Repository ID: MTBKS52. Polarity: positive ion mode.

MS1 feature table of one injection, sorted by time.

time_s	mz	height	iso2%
338	117.974	6.1e0	-
338	311.253	4.1e0	-
338	659.205	8.8e1	-
338	719.225	5.9e1	-
338	661.202	2.0e1	-
339	100.019	3.4e0	-
340	130.970	7.8e1	-
340	111.021	7.3e1	-
341	115.965	2.0e1	-
341	567.171	5.5e1	-
341	171.997	1.8e1	-
343	741.211	6.9e1	-
343	141.964	5.7e1	-
343	130.005	6.2e0	-
343	423.194	5.1e0	-
343	536.206	3.0e0	-
345	186.966	5.1e1	-
345	112.962	2.1e1	-
346	771.225	8.7e1	-
346	110.020	1.9e1	-
346	129.948	3.0e0	-
346	111.985	3.2e1	-
346	154.965	7.1e0	-
347	169.987	2.0e1	-
347	143.968	1.1e1	-
347	171.148	8.1e0	-
347	156.960	5.7e0	-
348	114.974	1.8e1	-
348	117.954	1.0e1	-
348	125.968	6.1e0	-
349	579.130	4.9e1	-
349	159.968	1.7e1	-
349	112.955	1.1e1	-
349	100.012	5.2e0	-
349	412.045	2.2e1	-
350	141.961	4.9e1	-
351	114.081	1.2e1	-
351	126.967	1.0e1	-
351	113.964	6.3e1	-
353	111.520	8.1e0	-
354	154.996	2.7e1	-
354	100.510	1.6e1	-
354	121.033	2.4e1	-
354	110.018	1.7e1	-
356	1023.653	3.5e1	-
356	111.983	2.5e1	-
356	1464.244	7.1e1	-
356	154.985	2.3e1	-
357	1463.962	9.2e1	-
357	1462.940	1.9e1	-
357	112.970	1.4e1	-
359	117.938	9.6e0	-
360	117.951	1.8e1	-
361	112.021	2.8e1	-
361	154.998	2.4e1	-
361	102.092	5.1e0	-
361	128.954	6.9e1	-
361	100.506	1.3e1	-
361	100.017	6.1e0	-
362	1705.402	2.1e1	-
362	128.958	7.1e1	-
362	631.172	1.7e1	-
363	111.020	7.6e1	-
364	659.198	7.4e1	-
365	159.963	2.1e1	-
365	111.522	1.1e1	-
365	114.966	1.1e1	-
366	139.990	2.0e1	-
367	762.189	5.2e0	-
368	112.017	3.3e1	-
370	1465.298	1.0e1	-
370	112.512	5.1e0	-
371	117.960	1.5e1	-
371	208.940	5.1e0	-
371	110.020	2.7e1	-
371	131.972	4.1e0	-
373	111.524	1.0e1	-
373	982.912	7.1e0	-
373	184.985	1.2e1	-
374	113.967	8.0e1	-
374	1707.660	8.1e0	-
375	102.093	1.1e1	-
376	111.980	3.0e1	-
376	169.981	2.4e1	-
376	258.898	1.0e1	-
377	102.509	5.1e0	-
377	100.510	1.7e1	-
377	175.155	4.1e0	-
378	711.204	1.3e1	-
378	139.023	9.1e0	-
380	179.148	4.4e1	-
380	112.016	3.6e1	-
380	241.880	1.3e1	-
380	110.021	2.7e1	-
381	115.969	2.3e1	-
382	128.956	7.4e1	-
382	303.885	9.1e0	-
383	142.984	1.0e1	-
383	131.974	5.1e0	-
384	143.968	1.7e1	-
